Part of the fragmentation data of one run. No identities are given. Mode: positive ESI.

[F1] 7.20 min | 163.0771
104.994 : 4 | 105.032 : 9 | 163.075 : 100

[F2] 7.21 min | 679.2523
163.102 : 1 | 191.115 : 1 | 196.102 : 1 | 197.153 : 1 | 260.193 : 1 | 277.217 : 2
323.150 : 1 | 323.252 : 2 | 335.163 : 1 | 335.227 : 1 | 337.022 : 1 | 337.103 : 49
338.089 : 6 | 338.113 : 7 | 339.101 : 1 | 349.279 : 1 | 364.921 : 1 | 365.019 : 1
365.079 : 7 | 365.138 : 100 | 365.206 : 1 | 366.142 : 17 | 367.144 : 4 | 379.286 : 2
445.239 : 1 | 460.346 : 1 | 465.231 : 1 | 494.328 : 1 | 552.354 : 1 | 659.450 : 1
676.394 : 1 | 676.444 : 2 | 677.164 : 2 | 677.248 : 2 | 677.322 : 4 | 677.481 : 75

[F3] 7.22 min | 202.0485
183.101 : 19 | 189.089 : 18 | 202.052 : 100

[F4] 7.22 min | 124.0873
76.774 : 18 | 91.634 : 7 | 124.089 : 100

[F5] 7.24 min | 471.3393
123.115 : 44 | 143.082 : 51 | 155.102 : 44 | 169.087 : 34 | 175.089 : 34 | 189.124 : 46
191.180 : 84 | 195.001 : 42 | 205.102 : 45 | 211.110 : 37 | 212.129 : 42 | 223.165 : 45
231.064 : 34 | 231.169 : 35 | 237.156 : 34 | 245.122 : 54 | 259.245 : 35 | 261.100 : 51
285.239 : 34 | 300.194 : 48 | 327.146 : 42 | 327.296 : 100 | 340.261 : 45 | 365.239 : 38
371.209 : 73 | 393.293 : 50 | 425.324 : 41 | 437.319 : 46 | 451.293 : 34 | 453.323 : 61
454.383 : 57 | 455.346 : 92 | 468.357 : 40 | 469.260 : 56 | 469.314 : 57 | 469.349 : 73

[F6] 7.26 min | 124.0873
97.061 : 13 | 113.971 : 12 | 124.088 : 100

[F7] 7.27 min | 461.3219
95.084 : 3 | 111.068 : 3 | 135.082 : 5 | 135.117 : 3 | 136.088 : 5 | 145.097 : 3
147.122 : 3 | 167.070 : 3 | 171.062 : 5 | 175.096 : 5 | 177.095 : 5 | 177.153 : 3
187.072 : 4 | 203.108 : 4 | 235.101 : 4 | 257.232 : 4 | 261.106 : 5 | 303.320 : 4
313.206 : 3 | 333.193 : 3 | 371.224 : 3 | 373.243 : 4 | 413.342 : 5 | 415.358 : 5
421.062 : 4 | 422.341 : 6 | 426.321 : 3 | 427.296 : 6 | 441.361 : 6 | 443.363 : 3
445.374 : 3 | 458.330 : 6 | 458.375 : 4 | 459.310 : 13 | 459.368 : 3 | 461.327 : 100

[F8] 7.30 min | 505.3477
87.042 : 5 | 101.067 : 7 | 109.095 : 5 | 111.076 : 5 | 169.046 : 4 | 195.115 : 4
217.146 : 4 | 231.177 : 4 | 233.043 : 7 | 245.026 : 4 | 257.157 : 4 | 261.190 : 6
263.229 : 5 | 270.105 : 4 | 279.214 : 4 | 289.194 : 9 | 295.216 : 4 | 297.183 : 5
318.194 : 4 | 333.195 : 4 | 333.246 : 6 | 359.046 : 6 | 373.354 : 4 | 379.220 : 4
406.313 : 5 | 431.147 : 4 | 461.367 : 4 | 466.299 : 4 | 486.432 : 7 | 490.379 : 5
502.288 : 4 | 502.378 : 61 | 503.252 : 8 | 503.383 : 56 | 503.715 : 4 | 505.348 : 100

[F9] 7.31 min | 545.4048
133.059 : 6 | 134.109 : 5 | 165.118 : 8 | 169.089 : 6 | 193.115 : 7 | 209.145 : 5
225.158 : 5 | 230.242 : 5 | 233.077 : 21 | 233.122 : 6 | 237.072 : 6 | 237.103 : 5
245.102 : 5 | 269.026 : 5 | 269.146 : 6 | 271.047 : 4 | 274.194 : 6 | 290.245 : 5
299.251 : 5 | 307.275 : 6 | 333.189 : 7 | 333.245 : 13 | 334.233 : 6 | 337.027 : 5
337.100 : 27 | 338.115 : 5 | 351.150 : 5 | 391.255 : 6 | 405.289 : 7 | 485.328 : 6
507.306 : 7 | 526.330 : 5 | 526.364 : 6 | 530.351 : 5 | 543.444 : 8 | 545.400 : 100

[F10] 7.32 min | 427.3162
95.085 : 47 | 105.025 : 40 | 113.048 : 40 | 119.079 : 44 | 123.082 : 37 | 125.100 : 46
155.084 : 38 | 169.092 : 39 | 169.160 : 42 | 173.134 : 49 | 175.111 : 51 | 176.109 : 38
181.988 : 54 | 183.125 : 38 | 195.129 : 58 | 208.140 : 36 | 215.143 : 37 | 217.156 : 43
225.159 : 51 | 227.105 : 60 | 232.174 : 49 | 249.137 : 37 | 265.256 : 38 | 281.255 : 55
287.172 : 53 | 287.200 : 52 | 316.294 : 46 | 331.271 : 40 | 381.298 : 84 | 382.274 : 39
383.310 : 51 | 385.098 : 43 | 409.298 : 42 | 409.346 : 43 | 411.346 : 100 | 425.366 : 45

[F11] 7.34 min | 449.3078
85.100 : 20 | 123.089 : 28 | 123.112 : 18 | 135.085 : 19 | 149.049 : 17 | 161.139 : 16
165.034 : 17 | 165.070 : 19 | 167.069 : 39 | 169.092 : 16 | 171.137 : 26 | 175.151 : 37
189.161 : 18 | 195.123 : 20 | 195.151 : 15 | 203.181 : 15 | 231.093 : 18 | 238.166 : 17
239.166 : 18 | 247.165 : 18 | 260.188 : 26 | 273.239 : 16 | 275.212 : 16 | 347.237 : 16
370.300 : 18 | 387.332 : 20 | 395.314 : 27 | 402.353 : 27 | 417.334 : 43 | 431.342 : 39
432.345 : 18 | 435.373 : 20 | 446.245 : 21 | 447.303 : 31 | 447.349 : 46 | 449.305 : 100

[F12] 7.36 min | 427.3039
91.049 : 6 | 97.047 : 8 | 97.101 : 8 | 101.066 : 7 | 109.103 : 6 | 121.099 : 6
145.060 : 8 | 159.117 : 6 | 161.136 : 7 | 173.098 : 6 | 185.134 : 6 | 201.127 : 6
217.146 : 6 | 221.115 : 5 | 225.078 : 6 | 239.204 : 8 | 264.181 : 6 | 269.186 : 6
273.181 : 7 | 281.250 : 9 | 282.144 : 9 | 285.192 : 8 | 285.222 : 6 | 289.163 : 6
305.172 : 6 | 340.279 : 6 | 351.260 : 7 | 381.312 : 7 | 393.336 : 7 | 407.340 : 8
408.295 : 6 | 409.335 : 9 | 410.348 : 6 | 411.351 : 16 | 425.351 : 8 | 427.309 : 100

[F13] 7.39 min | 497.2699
99.059 : 11 | 105.073 : 13 | 107.085 : 9 | 121.105 : 9 | 125.083 : 11 | 125.094 : 11
151.095 : 12 | 163.117 : 10 | 166.099 : 14 | 171.098 : 15 | 171.116 : 9 | 171.135 : 10
175.154 : 9 | 183.159 : 13 | 191.099 : 16 | 193.120 : 10 | 197.089 : 10 | 208.136 : 9
269.132 : 17 | 277.205 : 10 | 293.206 : 14 | 295.224 : 26 | 296.221 : 11 | 338.107 : 9
385.157 : 17 | 429.342 : 10 | 437.338 : 12 | 441.182 : 20 | 441.217 : 21 | 479.387 : 11
481.353 : 15 | 495.215 : 13 | 495.251 : 9 | 495.293 : 17 | 495.328 : 23 | 497.265 : 100

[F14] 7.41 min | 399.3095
96.089 : 50 | 135.120 : 42 | 141.131 : 30 | 163.071 : 41 | 167.112 : 77 | 217.201 : 15
227.164 : 31 | 239.149 : 70 | 239.205 : 41 | 262.147 : 32 | 265.256 : 65 | 281.207 : 45
281.239 : 34 | 291.252 : 37 | 291.866 : 25 | 295.151 : 17 | 303.028 : 19 | 309.225 : 21
362.292 : 47 | 365.286 : 50 | 366.289 : 28 | 379.325 : 55 | 381.289 : 38 | 381.364 : 33
381.392 : 37 | 382.341 : 32 | 383.169 : 48 | 383.305 : 37 | 397.213 : 36 | 397.276 : 44
397.323 : 100

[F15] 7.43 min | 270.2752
85.093 : 6 | 97.066 : 8 | 111.083 : 8 | 140.106 : 5 | 149.137 : 5 | 151.146 : 6
153.135 : 5 | 158.161 : 9 | 171.095 : 12 | 171.141 : 13 | 181.163 : 10 | 185.155 : 5
195.178 : 7 | 200.191 : 5 | 201.178 : 9 | 205.198 : 8 | 233.215 : 18 | 234.232 : 4
251.250 : 11 | 270.277 : 100

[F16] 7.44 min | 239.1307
105.038 : 36 | 106.035 : 29 | 117.091 : 22 | 163.073 : 100 | 178.054 : 29 | 203.179 : 26
222.155 : 7 | 239.130 : 18

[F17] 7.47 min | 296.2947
95.086 : 5 | 97.093 : 5 | 127.071 : 2 | 133.972 : 8 | 136.124 : 7 | 141.090 : 10
151.152 : 8 | 162.138 : 5 | 173.140 : 6 | 178.177 : 4 | 183.085 : 7 | 189.100 : 10
247.239 : 4 | 251.181 : 9 | 251.243 : 5 | 259.204 : 6 | 265.239 : 9 | 277.165 : 8
277.221 : 18 | 278.227 : 6 | 279.225 : 8 | 296.292 : 100

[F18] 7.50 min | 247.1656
99.050 : 5 | 124.088 : 100 | 148.099 : 18

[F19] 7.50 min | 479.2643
115.076 : 47 | 153.094 : 75 | 167.065 : 38 | 178.130 : 43 | 233.071 : 86 | 233.223 : 50
237.117 : 44 | 263.281 : 46 | 269.223 : 48 | 273.127 : 38 | 277.215 : 42 | 283.124 : 40
283.181 : 47 | 287.162 : 54 | 291.277 : 48 | 319.213 : 41 | 319.255 : 64 | 327.216 : 40
332.285 : 50 | 333.287 : 42 | 336.229 : 40 | 365.320 : 47 | 371.243 : 39 | 386.188 : 39
423.174 : 83 | 423.209 : 50 | 425.204 : 40 | 432.357 : 52 | 443.320 : 37 | 444.382 : 44
459.346 : 40 | 464.354 : 42 | 476.271 : 44 | 477.295 : 44 | 477.333 : 100 | 477.392 : 39

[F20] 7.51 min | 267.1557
95.086 : 8 | 99.040 : 7 | 105.067 : 9 | 144.978 : 11 | 165.163 : 12 | 209.120 : 13
218.026 : 5 | 249.156 : 9 | 251.166 : 7 | 253.752 : 4 | 265.109 : 7 | 267.158 : 100

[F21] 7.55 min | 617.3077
107.089 : 3 | 157.099 : 3 | 173.137 : 4 | 179.077 : 3 | 181.162 : 3 | 195.073 : 5
215.049 : 4 | 259.026 : 10 | 269.137 : 21 | 275.020 : 4 | 275.046 : 3 | 283.169 : 3
288.107 : 4 | 305.176 : 3 | 315.097 : 28 | 316.099 : 10 | 331.079 : 6 | 333.118 : 7
335.177 : 3 | 335.199 : 4 | 387.229 : 3 | 389.164 : 8 | 390.169 : 3 | 411.354 : 4
414.283 : 4 | 431.303 : 4 | 487.129 : 4 | 543.214 : 3 | 561.255 : 7 | 562.269 : 4
572.414 : 3 | 614.428 : 6 | 614.477 : 3 | 615.389 : 5 | 615.447 : 15 | 617.307 : 100

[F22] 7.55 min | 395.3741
83.088 : 50 | 95.088 : 37 | 98.103 : 32 | 107.084 : 54 | 109.107 : 27 | 143.090 : 55
157.101 : 28 | 157.114 : 31 | 159.101 : 28 | 161.110 : 42 | 170.086 : 24 | 177.164 : 39
190.112 : 33 | 203.160 : 42 | 213.166 : 44 | 223.212 : 43 | 234.120 : 33 | 238.191 : 23
241.184 : 25 | 241.213 : 29 | 289.287 : 25 | 290.090 : 33 | 301.274 : 29 | 301.302 : 33
316.296 : 29 | 326.659 : 44 | 327.282 : 29 | 328.265 : 24 | 350.297 : 35 | 355.266 : 26
357.322 : 33 | 377.309 : 32 | 380.279 : 25 | 380.312 : 100 | 393.255 : 39 | 393.346 : 27

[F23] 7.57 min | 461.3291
147.128 : 26 | 175.138 : 29 | 181.089 : 26 | 195.117 : 23 | 199.142 : 36 | 227.139 : 24
230.212 : 26 | 249.151 : 29 | 259.154 : 22 | 261.210 : 24 | 273.260 : 23 | 280.131 : 24
289.219 : 23 | 297.859 : 24 | 301.286 : 31 | 313.275 : 22 | 323.244 : 23 | 329.154 : 29
381.344 : 33 | 385.284 : 23 | 385.317 : 27 | 409.348 : 40 | 415.330 : 59 | 423.807 : 22
427.345 : 32 | 428.327 : 31 | 428.374 : 25 | 433.280 : 22 | 441.387 : 28 | 443.249 : 39
443.324 : 87 | 444.321 : 72 | 445.367 : 50 | 458.354 : 29 | 459.301 : 53 | 461.331 : 100

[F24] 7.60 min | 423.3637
95.077 : 23 | 99.081 : 22 | 121.107 : 29 | 133.108 : 24 | 135.116 : 29 | 139.077 : 22
147.115 : 45 | 175.145 : 36 | 179.124 : 29 | 180.974 : 49 | 180.992 : 47 | 181.047 : 29
189.152 : 30 | 201.174 : 22 | 209.033 : 27 | 227.178 : 31 | 239.158 : 27 | 247.243 : 37
252.204 : 24 | 265.250 : 91 | 279.229 : 26 | 281.162 : 22 | 283.226 : 22 | 284.248 : 22
285.172 : 24 | 285.239 : 25 | 292.270 : 58 | 299.213 : 22 | 389.346 : 22 | 403.318 : 23
403.353 : 22 | 405.355 : 100 | 407.369 : 46 | 408.344 : 88 | 421.247 : 28 | 421.330 : 49

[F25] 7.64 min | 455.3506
110.102 : 32 | 111.085 : 18 | 121.105 : 38 | 129.094 : 36 | 147.127 : 20 | 168.095 : 25
192.186 : 32 | 199.128 : 26 | 201.096 : 19 | 201.156 : 20 | 215.139 : 18 | 217.167 : 35
218.183 : 25 | 219.136 : 20 | 231.117 : 20 | 231.213 : 18 | 253.232 : 32 | 271.234 : 29
275.167 : 23 | 287.202 : 20 | 293.213 : 41 | 298.186 : 31 | 311.292 : 20 | 315.282 : 21
329.252 : 21 | 396.337 : 19 | 399.370 : 19 | 416.330 : 19 | 419.336 : 56 | 435.359 : 50
437.321 : 40 | 437.354 : 80 | 438.353 : 63 | 439.340 : 22 | 453.167 : 21 | 453.323 : 100

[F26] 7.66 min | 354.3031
95.083 : 33 | 97.047 : 72 | 114.854 : 42 | 142.128 : 53 | 147.085 : 51 | 163.078 : 40
165.162 : 45 | 171.163 : 56 | 180.113 : 40 | 211.033 : 55 | 211.133 : 45 | 233.054 : 18
251.183 : 33 | 267.226 : 35 | 280.266 : 35 | 281.241 : 45 | 312.297 : 100 | 313.299 : 43
318.005 : 18 | 319.295 : 35 | 331.265 : 50 | 331.307 : 54 | 332.296 : 31 | 335.291 : 27
336.276 : 38 | 337.280 : 28 | 337.314 : 56 | 347.037 : 18 | 349.314 : 44

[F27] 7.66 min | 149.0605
105.007 : 77 | 105.027 : 99 | 106.047 : 100

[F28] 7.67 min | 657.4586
109.095 : 4 | 125.095 : 8 | 133.068 : 5 | 151.115 : 4 | 173.127 : 4 | 174.102 : 5
175.068 : 6 | 180.127 : 5 | 185.071 : 5 | 189.106 : 5 | 193.104 : 4 | 203.033 : 4
227.129 : 5 | 227.187 : 5 | 229.145 : 8 | 232.163 : 4 | 261.115 : 15 | 262.103 : 4
263.122 : 5 | 271.173 : 4 | 291.122 : 4 | 305.159 : 4 | 315.199 : 4 | 319.185 : 5
388.268 : 7 | 389.224 : 4 | 415.206 : 6 | 441.260 : 5 | 453.316 : 4 | 481.337 : 4
505.300 : 5 | 520.456 : 4 | 521.270 : 6 | 603.393 : 6 | 655.367 : 5 | 657.465 : 100

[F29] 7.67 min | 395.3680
83.062 : 18 | 95.088 : 14 | 123.108 : 10 | 132.104 : 18 | 145.103 : 10 | 147.116 : 24
148.123 : 9 | 153.067 : 11 | 157.101 : 23 | 159.125 : 11 | 159.153 : 12 | 161.137 : 22
167.110 : 12 | 173.135 : 14 | 174.139 : 16 | 177.130 : 14 | 187.147 : 10 | 189.161 : 14
201.167 : 10 | 209.132 : 16 | 225.131 : 11 | 231.214 : 15 | 240.174 : 12 | 241.201 : 15
253.173 : 14 | 255.214 : 13 | 271.247 : 10 | 275.263 : 11 | 276.279 : 12 | 297.247 : 14
334.287 : 13 | 338.101 : 11 | 377.279 : 12 | 392.288 : 10 | 393.353 : 10 | 395.368 : 100

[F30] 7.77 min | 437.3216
89.058 : 7 | 137.120 : 6 | 141.049 : 7 | 148.118 : 7 | 173.128 : 7 | 187.154 : 6
203.170 : 5 | 205.192 : 6 | 213.160 : 7 | 215.172 : 5 | 225.095 : 6 | 235.245 : 5
237.166 : 7 | 239.186 : 6 | 243.219 : 7 | 255.165 : 8 | 279.233 : 8 | 297.169 : 5
299.247 : 8 | 311.260 : 31 | 312.268 : 17 | 319.235 : 6 | 333.351 : 5 | 339.233 : 8
343.272 : 7 | 353.229 : 10 | 358.167 : 12 | 393.362 : 6 | 404.319 : 8 | 411.254 : 6
419.360 : 7 | 435.227 : 13 | 435.270 : 13 | 435.354 : 11 | 435.385 : 9 | 437.325 : 100

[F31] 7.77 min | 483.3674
85.026 : 6 | 93.077 : 5 | 95.083 : 6 | 97.103 : 7 | 107.085 : 4 | 117.052 : 5
125.089 : 6 | 133.109 : 5 | 137.129 : 5 | 145.101 : 7 | 149.029 : 6 | 170.967 : 5
172.097 : 5 | 179.174 : 5 | 181.113 : 5 | 187.139 : 5 | 189.115 : 16 | 201.142 : 5
207.094 : 5 | 225.111 : 5 | 227.133 : 17 | 228.181 : 5 | 241.273 : 7 | 242.199 : 5
283.181 : 5 | 314.273 : 5 | 339.256 : 4 | 427.318 : 6 | 445.384 : 7 | 463.405 : 5
465.421 : 5 | 468.416 : 4 | 481.318 : 15 | 481.362 : 27 | 481.440 : 5 | 483.371 : 100

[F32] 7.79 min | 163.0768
162.087 : 12 | 163.079 : 100 | 163.114 : 19

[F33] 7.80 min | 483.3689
95.085 : 7 | 99.087 : 7 | 112.125 : 7 | 134.098 : 7 | 137.124 : 8 | 171.095 : 13
173.123 : 8 | 174.116 : 11 | 183.102 : 8 | 183.169 : 7 | 189.098 : 15 | 189.117 : 13
199.137 : 7 | 203.181 : 8 | 207.102 : 8 | 212.166 : 8 | 213.120 : 8 | 227.101 : 9
235.180 : 7 | 249.152 : 6 | 295.230 : 6 | 366.286 : 7 | 367.296 : 7 | 369.256 : 7
381.218 : 8 | 406.274 : 8 | 427.352 : 7 | 453.376 : 7 | 463.409 : 7 | 464.329 : 7
465.339 : 8 | 480.306 : 10 | 481.274 : 12 | 481.345 : 41 | 481.392 : 16 | 483.375 : 100

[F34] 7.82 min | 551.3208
173.128 : 3 | 211.086 : 2 | 212.096 : 3 | 233.072 : 2 | 254.258 : 3 | 267.122 : 4
271.265 : 2 | 279.237 : 3 | 284.991 : 3 | 293.210 : 3 | 337.123 : 2 | 349.188 : 2
361.286 : 2 | 365.146 : 3 | 366.236 : 3 | 375.188 : 3 | 377.326 : 3 | 395.194 : 2
421.181 : 2 | 430.236 : 2 | 439.220 : 2 | 449.202 : 6 | 449.231 : 4 | 451.037 : 3
451.268 : 7 | 477.239 : 5 | 478.237 : 2 | 495.255 : 4 | 509.318 : 2 | 515.466 : 2
518.995 : 3 | 530.424 : 3 | 549.295 : 4 | 549.332 : 12 | 549.378 : 25 | 551.321 : 100

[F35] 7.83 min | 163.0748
105.034 : 49 | 163.073 : 100

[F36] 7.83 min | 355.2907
99.056 : 47 | 111.113 : 17 | 127.073 : 30 | 147.029 : 40 | 155.132 : 44 | 157.181 : 52
201.033 : 37 | 201.086 : 32 | 222.044 : 44 | 230.140 : 14 | 239.909 : 11 | 247.237 : 16
272.206 : 48 | 313.202 : 45 | 315.296 : 29 | 317.319 : 53 | 320.306 : 30 | 324.398 : 27
331.309 : 100 | 331.961 : 12 | 332.318 : 77 | 333.275 : 17 | 337.215 : 30 | 337.263 : 47
349.306 : 37 | 353.128 : 25 | 353.251 : 30 | 353.291 : 23 | 353.340 : 39

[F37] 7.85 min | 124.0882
97.066 : 10 | 124.089 : 100

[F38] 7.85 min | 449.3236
105.067 : 11 | 117.076 : 11 | 167.057 : 20 | 191.164 : 13 | 195.099 : 20 | 211.181 : 10
212.140 : 17 | 227.116 : 15 | 233.136 : 12 | 251.191 : 23 | 261.214 : 12 | 265.202 : 11
276.152 : 12 | 284.176 : 15 | 297.203 : 16 | 303.169 : 13 | 303.228 : 100 | 304.231 : 23
316.098 : 11 | 317.241 : 17 | 319.222 : 10 | 338.284 : 12 | 350.270 : 12 | 361.111 : 11
367.317 : 17 | 393.320 : 14 | 404.336 : 9 | 412.289 : 11 | 413.314 : 10 | 419.250 : 10
429.327 : 15 | 431.357 : 12 | 447.271 : 31 | 447.314 : 31 | 447.353 : 38 | 449.330 : 77

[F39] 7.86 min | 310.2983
100.069 : 42 | 109.103 : 86 | 123.124 : 100 | 128.101 : 65 | 138.955 : 26 | 139.132 : 63
156.109 : 36 | 165.169 : 74 | 227.106 : 49 | 273.238 : 87 | 273.266 : 55 | 296.006 : 17

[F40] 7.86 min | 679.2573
95.087 : 3 | 97.068 : 4 | 169.110 : 4 | 173.133 : 5 | 194.110 : 4 | 215.119 : 4
224.206 : 3 | 226.186 : 3 | 227.091 : 3 | 245.119 : 3 | 261.105 : 3 | 291.194 : 3
312.230 : 3 | 337.103 : 70 | 338.122 : 11 | 339.114 : 3 | 349.235 : 5 | 365.060 : 10
365.137 : 100 | 365.345 : 3 | 366.141 : 36 | 366.699 : 3 | 367.109 : 4 | 367.137 : 5
369.245 : 4 | 380.350 : 3 | 384.204 : 3 | 395.208 : 3 | 429.288 : 3 | 434.284 : 3
505.333 : 4 | 514.277 : 4 | 516.362 : 4 | 603.296 : 4 | 676.435 : 5 | 677.456 : 11

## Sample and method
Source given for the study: environmental samples
Mass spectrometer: maXis
This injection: material: soil swab near human cadaver; setting: temperate forest facility; treatment: cadaver decomposition; method: reverse phase C18, positive ESI, maXis II
Study: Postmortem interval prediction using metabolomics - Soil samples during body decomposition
